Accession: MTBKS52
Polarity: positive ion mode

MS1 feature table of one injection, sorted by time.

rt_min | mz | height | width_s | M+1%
3.64 | 757.227 | 2.4e1 | 3 | -
3.65 | 111.022 | 3.1e1 | 17 | -
3.66 | 565.163 | 2.2e1 | 4 | -
3.67 | 727.215 | 2.2e1 | 3 | -
3.69 | 613.162 | 6.5e1 | 3 | -
3.69 | 102.096 | 2.7e1 | 4 | -
3.70 | 178.061 | 1.8e1 | 3 | -
3.70 | 440.014 | 1.5e1 | 4 | -
3.70 | 169.978 | 1.0e1 | 5 | -
3.71 | 437.210 | 4.9e1 | 4 | -
3.71 | 255.128 | 4.4e1 | 2 | -
3.71 | 263.149 | 2.5e1 | 8 | -
3.71 | 317.216 | 1.7e1 | 4 | -
3.72 | 743.213 | 2.7e1 | 5 | -
3.73 | 459.281 | 1.2e1 | 3 | -
3.74 | 158.965 | 5.5e1 | 9 | -
3.74 | 102.092 | 2.4e1 | 8 | -
3.75 | 420.250 | 2.1e1 | 3 | -
3.75 | 112.019 | 1.7e1 | 4 | -
3.75 | 130.972 | 3.5e1 | 6 | -
3.75 | 112.968 | 1.0e1 | 4 | -
3.76 | 100.511 | 1.2e1 | 10 | -
3.76 | 142.959 | 1.0e1 | 2 | -
3.78 | 338.555 | 3.8e1 | 4 | -
3.78 | 683.076 | 2.7e1 | 3 | -
3.79 | 619.105 | 3.1e1 | 3 | -
3.80 | 461.113 | 3.1e1 | 4 | -
3.80 | 1739.442 | 2.9e1 | 2 | -
3.80 | 1185.266 | 1.9e1 | 4 | -
3.81 | 583.856 | 5.2e1 | 6 | -
3.81 | 1774.428 | 1.9e1 | 5 | -
3.81 | 1213.213 | 1.6e1 | 4 | -
3.81 | 1793.356 | 1.2e1 | 5 | -
3.81 | 608.613 | 6.0e1 | 7 | 39
3.81 | 724.055 | 2.6e1 | 3 | -
3.81 | 678.080 | 1.4e1 | 5 | -
3.82 | 924.632 | 2.9e1 | 5 | -
3.82 | 318.210 | 2.3e1 | 4 | -
3.82 | 1199.238 | 1.9e1 | 4 | -
3.83 | 580.878 | 5.1e1 | 4 | -
